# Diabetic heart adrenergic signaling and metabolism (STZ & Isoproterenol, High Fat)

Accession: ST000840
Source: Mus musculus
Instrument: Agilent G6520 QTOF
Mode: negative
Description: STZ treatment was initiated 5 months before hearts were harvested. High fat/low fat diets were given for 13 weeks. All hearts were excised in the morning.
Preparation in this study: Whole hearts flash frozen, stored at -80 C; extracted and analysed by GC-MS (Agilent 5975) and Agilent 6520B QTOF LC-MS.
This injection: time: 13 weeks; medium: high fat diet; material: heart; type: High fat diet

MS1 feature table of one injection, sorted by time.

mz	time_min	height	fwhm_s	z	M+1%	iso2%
258.908	19.88	3.6e3	34	-	-	-
455.076	19.88	1.9e3	11	-	-	-
173.947	19.88	1.3e3	26	-	-	-
508.087	19.88	1.3e3	10	-	-	-
289.930	19.88	1.1e3	10	-	-	-
197.946	19.88	9.7e2	21	-	-	-
236.975	19.88	8.6e2	19	-	-	-
233.912	19.90	3.0e3	13	-	-	-
408.263	19.90	9.1e2	33	-	-	-
116.954	19.90	8.5e2	15	-	-	-
134.887	19.90	8.5e2	12	-	-	-
208.923	19.91	3.9e3	17	-	-	-
234.908	19.91	2.4e3	19	1	16	-
214.904	19.91	1.4e3	15	-	-	-
983.964	19.91	1.2e3	242	-	-	-
312.893	19.91	9.8e2	13	-	-	-
292.877	19.93	2.4e3	16	-	-	-
196.894	19.93	1.2e3	17	-	-	-
364.872	19.93	9.9e2	12	-	-	-
310.885	19.95	1.1e3	5	-	-	-
595.996	19.95	1.1e3	12	-	-	-
938.964	19.96	8.2e2	40	-	-	-
230.985	20.00	2.3e3	7	-	-	-
359.076	20.01	2.2e3	5	-	-	-
200.973	20.01	1.0e3	7	-	-	-
245.000	20.01	1.0e3	10	-	-	-
513.023	20.03	2.2e3	12	1	33	-
639.930	20.03	1.2e3	12	-	-	-
337.041	20.03	8.4e2	11	-	-	-
423.009	20.05	2.0e3	14	-	-	-
138.971	20.05	1.7e3	12	-	-	-
517.021	20.05	1.3e3	8	-	-	-
562.956	20.05	1.1e3	12	-	-	-
192.979	20.06	1.7e3	11	-	-	-
445.959	20.06	1.4e3	7	-	-	-
360.058	20.08	2.9e3	12	-	-	-
359.072	20.08	2.2e3	7	-	-	-
737.055	20.08	1.7e3	11	1	38	-
696.097	20.08	1.2e3	5	-	-	-
483.977	20.08	1.1e3	14	-	-	-
657.940	20.08	1.0e3	11	-	-	-
441.952	20.08	9.3e2	12	-	-	-
107.030	20.08	9.1e2	14	-	-	-
540.094	20.08	8.4e2	8	-	-	-
450.012	20.09	4.1e3	14	1	19	-
419.970	20.09	3.5e3	12	-	-	-
653.115	20.09	2.3e3	11	1	28	-
426.006	20.09	2.3e3	8	-	-	-
701.078	20.09	1.7e3	11	1	34	-
390.002	20.09	1.6e3	11	-	-	-
775.023	20.09	1.3e3	10	-	-	-
773.028	20.09	1.2e3	8	-	-	-
449.013	20.09	9.7e2	11	-	-	-
1100.080	20.09	8.9e2	6	1	52	-
439.032	20.09	8.9e2	12	-	-	-
753.049	20.11	4.0e3	9	1	31	13
561.955	20.11	3.6e3	12	-	-	-
1062.127	20.11	3.5e3	9	1	44	23
428.034	20.11	3.5e3	13	1	24	-
435.048	20.11	2.9e3	13	1	22	18
717.058	20.11	2.1e3	9	-	-	-
1040.144	20.11	2.0e3	9	1	40	-
580.966	20.11	1.8e3	11	-	-	-
509.976	20.11	1.8e3	13	-	-	-
421.967	20.11	1.7e3	11	-	-	-
372.035	20.11	1.4e3	14	-	-	-
707.113	20.11	1.1e3	10	-	-	-
1084.106	20.11	1.0e3	9	1	50	40
527.983	20.11	1.0e3	14	-	-	-
516.032	20.13	4.4e3	13	-	-	-
576.050	20.13	2.3e3	10	1	24	-
432.001	20.13	1.3e3	14	-	-	-
730.093	20.13	1.2e3	12	-	-	-
1078.101	20.13	1.2e3	9	-	-	-
383.040	20.13	1.2e3	11	-	-	-
387.996	20.13	8.3e2	14	-	-	-
150.972	20.14	1.6e3	14	-	-	-
291.069	20.14	1.5e3	18	-	-	-
135.037	20.14	9.5e2	5	-	-	-
588.052	20.16	3.1e3	10	1	20	-
604.046	20.16	2.9e3	8	1	27	-
813.047	20.16	2.1e3	7	-	-	-
851.003	20.16	1.4e3	6	-	-	-
835.028	20.16	1.2e3	6	-	-	-
485.969	20.18	2.3e3	7	-	-	-
459.032	20.18	2.3e3	7	-	-	-
504.980	20.18	2.0e3	6	-	-	-
487.975	20.18	1.1e3	7	-	-	-
545.935	20.18	1.1e3	5	-	-	-
601.921	20.18	1.0e3	9	-	-	-
505.975	20.18	9.4e2	8	-	-	-
585.952	20.19	1.6e3	7	-	-	-
529.971	20.19	1.3e3	7	-	-	-
372.839	20.19	1.2e3	5	-	-	-
601.925	20.19	1.0e3	6	-	-	-
338.872	20.19	9.9e2	4	-	-	-
459.980	20.21	3.4e3	10	1	23	-
583.940	20.21	1.2e3	8	-	-	-
603.936	20.21	1.2e3	172	-	-	-
683.924	20.21	1.2e3	5	-	-	-
